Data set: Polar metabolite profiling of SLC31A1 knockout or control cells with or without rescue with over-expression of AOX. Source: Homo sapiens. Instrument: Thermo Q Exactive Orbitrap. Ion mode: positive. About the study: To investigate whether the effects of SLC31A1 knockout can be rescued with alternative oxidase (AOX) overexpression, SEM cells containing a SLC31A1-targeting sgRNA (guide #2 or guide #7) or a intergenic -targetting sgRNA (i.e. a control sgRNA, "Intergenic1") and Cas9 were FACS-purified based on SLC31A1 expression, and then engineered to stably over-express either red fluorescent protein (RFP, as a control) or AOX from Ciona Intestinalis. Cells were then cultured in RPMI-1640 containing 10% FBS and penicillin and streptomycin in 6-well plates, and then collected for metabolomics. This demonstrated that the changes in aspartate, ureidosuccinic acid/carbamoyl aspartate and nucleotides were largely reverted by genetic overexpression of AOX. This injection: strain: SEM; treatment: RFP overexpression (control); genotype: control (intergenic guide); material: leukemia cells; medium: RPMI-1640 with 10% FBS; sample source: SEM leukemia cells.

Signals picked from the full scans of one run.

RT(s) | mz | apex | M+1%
135 | 371.314 | 4.7e4 | -
135 | 158.096 | 4.5e4 | -
137 | 214.180 | 2.7e5 | -
137 | 122.096 | 2.2e5 | -
137 | 236.047 | 1.1e5 | -
137 | 156.138 | 9.3e4 | -
137 | 216.159 | 8.1e4 | -
137 | 484.035 | 6.0e4 | -
138 | 193.143 | 1.9e5 | -
138 | 198.149 | 1.8e5 | -
138 | 365.007 | 1.1e5 | -
138 | 240.142 | 7.8e4 | -
138 | 223.154 | 6.1e4 | -
138 | 152.107 | 5.4e4 | -
138 | 725.553 | 5.2e4 | -
138 | 740.553 | 5.2e4 | -
140 | 283.175 | 1.7e5 | -
140 | 129.102 | 9.6e4 | -
140 | 528.180 | 9.2e4 | -
140 | 228.159 | 8.5e4 | -
140 | 517.120 | 7.7e4 | -
140 | 367.004 | 6.6e4 | -
140 | 213.168 | 5.8e4 | -
140 | 846.658 | 5.4e4 | -
140 | 193.134 | 5.3e4 | -
141 | 222.032 | 3.0e5 | -
141 | 172.133 | 2.0e5 | -
141 | 239.066 | 1.8e5 | -
141 | 798.534 | 7.0e4 | -
141 | 184.170 | 6.1e4 | -
141 | 287.232 | 5.4e4 | -
143 | 224.029 | 1.2e5 | -
143 | 242.175 | 6.2e4 | -
144 | 238.082 | 1.0e5 | -
144 | 166.050 | 9.0e4 | -
144 | 156.081 | 8.7e4 | -
144 | 133.086 | 7.8e4 | -
144 | 313.967 | 5.3e4 | -
144 | 160.076 | 4.8e4 | -
144 | 209.138 | 4.1e4 | -
146 | 196.097 | 1.4e5 | -
146 | 136.076 | 6.6e4 | -
146 | 210.013 | 5.0e4 | -
146 | 186.112 | 4.5e4 | -
146 | 191.164 | 4.0e4 | -
147 | 256.175 | 2.9e5 | -
147 | 208.016 | 1.7e5 | -
147 | 568.990 | 1.1e5 | -
147 | 788.668 | 4.5e4 | -
147 | 166.086 | 4.2e4 | -
147 | 371.314 | 3.9e4 | -
147 | 816.695 | 3.7e4 | -
149 | 174.149 | 1.3e5 | -
149 | 172.097 | 7.5e4 | -
149 | 761.986 | 6.3e4 | -
149 | 437.046 | 6.1e4 | -
149 | 160.133 | 5.9e4 | -
149 | 272.186 | 3.7e4 | -
149 | 140.107 | 3.4e4 | -
150 | 212.149 | 1.9e5 | -
150 | 177.112 | 6.8e4 | -
150 | 331.001 | 3.3e4 | -
152 | 284.934 | 6.9e4 | -
152 | 155.045 | 4.3e4 | -
152 | 309.986 | 3.7e4 | -
153 | 268.960 | 2.8e5 | -
153 | 139.123 | 1.2e5 | -
153 | 222.053 | 5.5e4 | -
153 | 370.044 | 3.5e4 | -
153 | 165.048 | 3.4e4 | -
155 | 332.330 | 1.7e5 | 32
155 | 130.086 | 1.5e5 | -
155 | 297.107 | 6.0e4 | -
155 | 142.086 | 4.9e4 | -
155 | 132.102 | 4.0e4 | -
155 | 489.089 | 3.9e4 | -
156 | 139.087 | 1.4e5 | -
156 | 121.076 | 9.6e4 | -
156 | 181.026 | 7.8e4 | -
156 | 788.535 | 4.3e4 | -
156 | 173.128 | 3.8e4 | -
156 | 124.076 | 3.8e4 | -
156 | 148.060 | 3.5e4 | -
156 | 403.304 | 3.1e4 | -
158 | 366.074 | 9.2e4 | -
158 | 537.020 | 5.2e4 | -
158 | 156.102 | 5.0e4 | -
158 | 202.144 | 4.7e4 | -
158 | 814.552 | 4.5e4 | -
158 | 839.554 | 4.3e4 | -
158 | 882.599 | 4.1e4 | -
158 | 836.537 | 4.0e4 | -
158 | 251.047 | 4.0e4 | -
158 | 224.165 | 3.6e4 | -
159 | 731.537 | 6.0e4 | -
159 | 190.098 | 4.8e4 | -
159 | 870.988 | 4.7e4 | -
159 | 277.200 | 3.9e4 | -
159 | 162.009 | 3.4e4 | -
161 | 434.311 | 2.0e5 | 27
